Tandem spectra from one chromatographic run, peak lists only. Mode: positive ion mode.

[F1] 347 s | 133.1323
[106.062, 100]  [131.058, 82]  [89.043, 77]  [115.963, 55]  [113.960, 54]  [121.961, 49]

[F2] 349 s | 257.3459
[215.107, 100]  [147.952, 95]  [103.079, 89]  [226.106, 82]  [193.192, 78]  [207.076, 78]  [239.204, 76]  [174.996, 75]  [204.934, 65]  [226.148, 65]

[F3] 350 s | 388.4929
[269.251, 100]  [244.116, 59]  [304.195, 59]  [339.186, 55]  [149.019, 51]  [204.077, 48]  [243.215, 48]  [219.017, 47]  [329.244, 46]  [249.103, 42]

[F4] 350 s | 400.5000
[282.264, 100]  [353.090, 98]  [105.072, 91]  [282.293, 91]  [307.201, 87]  [129.051, 86]  [319.126, 84]  [358.167, 80]  [357.222, 70]  [371.181, 64]

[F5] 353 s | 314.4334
[296.291, 100]  [297.316, 94]  [282.281, 74]  [185.053, 69]  [295.224, 68]  [268.258, 66]  [179.143, 65]  [240.984, 65]  [256.227, 63]  [225.049, 58]

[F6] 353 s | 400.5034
[281.240, 100]  [282.276, 73]  [335.682, 72]  [311.128, 63]  [259.143, 61]  [365.763, 61]  [292.805, 59]  [352.124, 57]  [131.002, 53]  [184.953, 53]

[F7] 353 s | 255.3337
[109.099, 100]  [215.155, 100]  [193.988, 93]  [162.989, 86]  [240.266, 86]  [253.175, 85]  [181.154, 76]  [211.930, 73]  [121.068, 69]  [103.074, 68]

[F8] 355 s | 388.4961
[269.243, 100]  [116.067, 28]  [350.181, 27]  [222.914, 25]  [213.061, 22]  [191.158, 22]  [125.094, 21]  [326.141, 19]  [350.233, 19]  [215.096, 19]

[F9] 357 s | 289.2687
[233.090, 100]  [274.183, 34]  [144.102, 31]  [161.053, 27]  [234.091, 27]  [140.105, 24]  [151.075, 23]  [287.686, 23]  [229.073, 22]  [273.235, 21]

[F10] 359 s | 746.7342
[743.421, 100]  [567.102, 54]  [325.137, 53]  [442.201, 48]  [729.306, 47]  [227.125, 46]  [179.069, 45]  [237.157, 45]  [355.152, 45]  [456.257, 45]

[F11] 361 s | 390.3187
[349.136, 100]  [350.130, 42]  [388.336, 35]  [367.144, 34]  [333.190, 26]  [352.132, 24]  [223.069, 23]  [225.148, 23]  [241.150, 23]  [370.172, 23]

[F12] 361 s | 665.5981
[355.154, 100]  [645.485, 27]  [133.085, 26]  [133.110, 23]  [358.151, 23]  [545.660, 20]  [263.173, 20]  [187.108, 19]  [199.132, 19]  [395.186, 18]

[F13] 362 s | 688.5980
[355.156, 100]  [663.710, 80]  [356.149, 71]  [195.137, 69]  [285.171, 59]  [357.154, 58]  [651.296, 56]  [290.291, 53]  [243.161, 52]  [383.252, 52]

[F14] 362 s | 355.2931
[313.185, 100]  [263.244, 84]  [142.941, 47]  [260.221, 41]  [278.002, 40]  [312.292, 40]  [312.791, 40]  [296.292, 39]  [209.052, 38]  [280.309, 38]

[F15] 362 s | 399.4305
[297.300, 100]  [356.163, 61]  [296.296, 53]  [357.152, 50]  [137.132, 43]  [359.353, 36]  [144.004, 31]  [324.236, 31]  [380.185, 31]  [360.153, 29]

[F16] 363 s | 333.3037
[253.214, 100]  [254.217, 36]  [293.228, 17]  [136.116, 15]  [331.188, 15]  [255.216, 14]  [278.161, 13]  [333.303, 13]  [149.062, 13]  [331.094, 10]

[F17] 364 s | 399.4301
[296.295, 100]  [297.292, 44]  [355.143, 28]  [364.790, 28]  [378.162, 24]  [353.208, 22]  [227.129, 21]  [98.060, 20]  [158.975, 19]  [261.928, 19]

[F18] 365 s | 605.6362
[367.219, 100]  [569.281, 72]  [441.278, 69]  [317.202, 68]  [374.183, 68]  [347.232, 66]  [579.385, 66]  [321.188, 62]  [577.352, 62]  [226.940, 60]

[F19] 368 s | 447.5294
[445.313, 100]  [293.208, 35]  [344.302, 35]  [342.676, 31]  [174.080, 29]  [440.247, 28]  [445.401, 28]  [366.141, 26]  [133.101, 25]  [387.225, 25]

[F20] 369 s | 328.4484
[310.309, 100]  [311.309, 27]  [172.193, 21]  [326.326, 21]  [312.310, 19]  [300.683, 18]  [289.160, 18]  [285.271, 17]  [310.250, 17]  [229.216, 16]

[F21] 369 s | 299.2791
[229.081, 100]  [258.246, 81]  [259.010, 77]  [234.089, 74]  [151.144, 66]  [111.083, 64]  [190.999, 64]  [276.268, 57]  [257.248, 55]  [281.204, 32]

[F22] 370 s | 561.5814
[331.849, 100]  [517.115, 100]  [559.794, 100]  [389.115, 91]  [332.277, 86]  [361.194, 83]  [489.283, 77]  [545.239, 74]  [513.764, 70]  [529.327, 70]

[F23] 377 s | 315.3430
[279.929, 100]  [191.184, 79]  [293.070, 78]  [102.088, 65]  [241.030, 56]  [239.119, 49]  [295.230, 46]  [257.177, 44]  [279.157, 41]  [257.988, 36]

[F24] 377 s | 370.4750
[327.189, 100]  [368.148, 93]  [314.302, 76]  [331.709, 75]  [106.087, 63]  [324.322, 60]  [245.110, 57]  [311.184, 49]  [268.264, 48]  [309.276, 47]

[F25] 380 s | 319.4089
[317.208, 100]  [151.099, 76]  [127.147, 40]  [303.226, 40]  [215.183, 38]  [188.124, 37]  [317.159, 36]  [249.167, 33]  [133.087, 33]  [191.083, 18]

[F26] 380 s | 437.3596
[357.239, 100]  [225.151, 81]  [241.149, 79]  [313.208, 77]  [243.164, 75]  [185.106, 70]  [79.965, 69]  [179.145, 59]  [152.995, 54]  [261.158, 54]

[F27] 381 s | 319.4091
[151.096, 100]  [263.250, 41]  [133.084, 37]  [182.108, 36]  [317.028, 32]  [257.241, 30]  [227.000, 29]  [317.131, 27]  [300.933, 26]  [317.166, 25]

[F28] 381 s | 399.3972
[319.284, 100]  [151.096, 43]  [320.285, 41]  [152.101, 10]  [133.084, 9]  [283.264, 9]  [218.018, 8]  [299.162, 7]  [257.249, 7]  [321.285, 7]

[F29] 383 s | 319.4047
[317.203, 100]  [317.088, 27]  [235.215, 23]  [179.065, 19]  [160.130, 17]  [275.324, 11]  [274.028, 6]  [303.684, 6]

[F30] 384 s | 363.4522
[195.123, 100]  [257.243, 43]  [361.230, 43]  [194.814, 35]  [177.113, 34]  [250.094, 32]  [320.149, 31]  [113.137, 30]  [196.123, 30]  [169.204, 28]

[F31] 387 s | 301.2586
[258.251, 100]  [93.072, 69]  [158.045, 66]  [224.873, 59]  [245.150, 59]  [282.284, 58]  [189.031, 54]  [285.200, 54]  [286.172, 45]  [285.167, 41]

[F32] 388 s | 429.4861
[309.277, 100]  [310.280, 29]  [109.868, 28]  [427.254, 27]  [226.951, 22]  [339.166, 22]  [369.141, 21]  [388.212, 20]  [140.116, 19]  [345.424, 19]

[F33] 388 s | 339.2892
[301.144, 100]  [259.082, 88]  [316.153, 88]  [337.104, 82]  [142.933, 78]  [308.149, 73]  [257.011, 71]  [258.925, 71]  [279.164, 67]  [337.321, 61]

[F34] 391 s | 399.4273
[209.106, 100]  [321.136, 98]  [363.195, 94]  [343.035, 87]  [217.044, 80]  [394.015, 80]  [397.734, 74]  [296.291, 72]  [313.090, 72]  [368.401, 72]

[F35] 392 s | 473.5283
[454.420, 100]  [165.092, 96]  [378.101, 96]  [439.299, 92]  [449.226, 90]  [418.185, 88]  [441.261, 88]  [121.927, 86]  [253.191, 86]  [340.953, 86]

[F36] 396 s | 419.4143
[283.263, 100]  [417.373, 91]  [416.369, 83]  [263.709, 62]  [284.268, 62]  [297.282, 59]  [331.094, 59]  [127.028, 57]  [269.172, 56]  [399.281, 56]

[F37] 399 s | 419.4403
[133.089, 100]  [380.744, 98]  [380.247, 81]  [216.915, 67]  [213.058, 63]  [380.181, 60]  [411.784, 59]  [369.246, 52]  [285.157, 49]  [155.067, 48]

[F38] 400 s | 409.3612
[358.229, 100]  [369.770, 68]  [292.944, 47]  [333.299, 46]  [189.004, 43]  [126.121, 42]  [263.198, 42]  [393.207, 41]  [142.940, 39]  [341.203, 38]

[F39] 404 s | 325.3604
[323.252, 100]  [85.967, 90]  [171.107, 90]  [264.964, 88]  [106.081, 86]  [285.274, 82]  [287.200, 80]  [287.288, 76]  [323.058, 74]  [267.291, 73]

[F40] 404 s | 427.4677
[324.323, 100]  [424.770, 91]  [357.236, 64]  [411.317, 59]  [155.104, 56]  [425.778, 56]  [145.101, 55]  [179.084, 51]  [424.970, 51]  [341.920, 50]

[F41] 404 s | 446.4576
[310.304, 100]  [443.342, 83]  [171.920, 74]  [354.874, 71]  [431.220, 71]  [435.786, 71]  [184.074, 69]  [435.732, 67]  [417.700, 65]  [308.187, 64]

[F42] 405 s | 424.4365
[378.897, 100]  [413.287, 95]  [220.939, 91]  [383.139, 89]  [324.320, 80]  [211.148, 79]  [355.219, 75]  [343.275, 71]  [384.199, 70]  [234.922, 68]

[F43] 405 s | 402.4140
[367.115, 100]  [135.985, 83]  [307.157, 79]  [219.045, 76]  [322.125, 75]  [287.008, 69]  [315.139, 69]  [399.759, 69]  [283.259, 68]  [188.088, 67]

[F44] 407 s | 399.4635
[344.175, 100]  [225.115, 98]  [271.747, 98]  [127.989, 90]  [374.264, 86]  [397.336, 82]  [175.030, 80]  [283.261, 80]  [331.079, 76]  [264.957, 74]

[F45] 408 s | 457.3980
[406.235, 100]  [195.120, 88]  [397.178, 86]  [122.030, 76]  [177.114, 76]  [364.273, 73]  [151.116, 71]  [109.104, 69]  [218.898, 69]  [455.179, 69]

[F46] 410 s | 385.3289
[383.185, 100]  [349.147, 47]  [259.098, 43]  [383.244, 34]  [341.210, 31]  [383.719, 31]  [324.315, 30]  [322.268, 29]  [228.979, 28]  [297.169, 28]

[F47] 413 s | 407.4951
[239.147, 100]  [134.086, 77]  [319.274, 70]  [364.773, 69]  [302.266, 64]  [113.132, 62]  [169.217, 53]  [341.224, 52]  [257.238, 49]  [341.266, 44]

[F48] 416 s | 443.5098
[441.280, 100]  [377.224, 86]  [441.660, 83]  [441.243, 80]  [283.260, 78]  [388.202, 76]  [440.319, 73]  [423.825, 71]  [315.169, 69]  [383.185, 68]

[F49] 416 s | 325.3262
[323.275, 100]  [269.139, 49]  [297.178, 34]  [117.035, 30]  [305.255, 30]  [221.113, 28]  [135.002, 27]  [135.044, 27]  [259.972, 26]  [267.199, 25]

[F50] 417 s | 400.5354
[311.294, 100]  [336.199, 26]  [283.274, 23]  [300.221, 23]  [313.297, 22]  [286.289, 21]  [287.233, 21]  [371.224, 20]  [398.363, 20]  [382.697, 17]

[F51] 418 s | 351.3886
[349.183, 100]  [207.136, 88]  [173.077, 84]  [208.910, 71]  [220.100, 71]  [160.132, 61]  [310.289, 59]  [197.070, 57]  [225.954, 57]  [240.172, 57]

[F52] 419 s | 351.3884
[349.175, 100]  [313.299, 67]  [187.976, 62]  [129.930, 61]  [184.068, 58]  [347.152, 54]  [331.314, 50]  [313.216, 49]  [223.805, 47]  [165.123, 45]

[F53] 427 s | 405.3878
[325.269, 100]  [191.834, 20]  [314.284, 19]  [111.005, 18]  [284.078, 16]  [320.259, 16]  [291.046, 16]  [324.220, 15]  [360.317, 15]  [364.685, 14]

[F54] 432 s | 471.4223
[146.094, 100]  [177.116, 87]  [351.122, 84]  [349.257, 76]  [270.968, 67]  [223.144, 63]  [142.937, 61]  [239.188, 61]  [441.308, 61]  [351.174, 60]

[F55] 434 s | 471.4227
[142.939, 100]  [131.055, 74]  [144.081, 68]  [232.123, 63]  [234.183, 61]  [248.986, 61]  [426.396, 58]  [128.076, 56]  [469.379, 56]  [421.790, 55]

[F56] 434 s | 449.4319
[369.295, 100]  [370.303, 26]  [247.228, 6]  [411.805, 6]  [325.808, 6]  [207.035, 6]  [255.235, 6]  [381.312, 6]  [234.893, 5]  [416.153, 5]

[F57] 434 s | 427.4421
[347.315, 100]  [348.322, 47]  [151.096, 30]  [226.944, 14]  [324.327, 14]  [271.151, 13]  [156.960, 13]  [307.239, 13]  [324.230, 11]  [341.145, 11]

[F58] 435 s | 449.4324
[369.297, 100]  [312.211, 14]  [180.946, 13]  [235.057, 12]  [134.019, 12]  [413.300, 12]  [158.968, 12]  [446.796, 11]  [431.369, 11]  [447.265, 11]

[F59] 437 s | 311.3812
[260.156, 100]  [163.149, 73]  [295.329, 73]  [167.153, 70]  [189.943, 54]  [309.120, 52]  [177.048, 51]  [309.026, 46]  [301.060, 45]  [268.261, 43]

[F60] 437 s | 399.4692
[278.818, 100]  [381.375, 100]  [384.280, 87]  [311.310, 83]  [361.168, 80]  [381.340, 78]  [289.904, 76]  [397.732, 76]  [311.005, 72]  [397.339, 72]

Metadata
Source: Homo sapiens
MS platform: maXis
This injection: extract: ethanol-water (1:1); clinical group: healthy; material: skin swab; method: electrospray ionization (positive), C18 reverse phase, maXis Impact
Data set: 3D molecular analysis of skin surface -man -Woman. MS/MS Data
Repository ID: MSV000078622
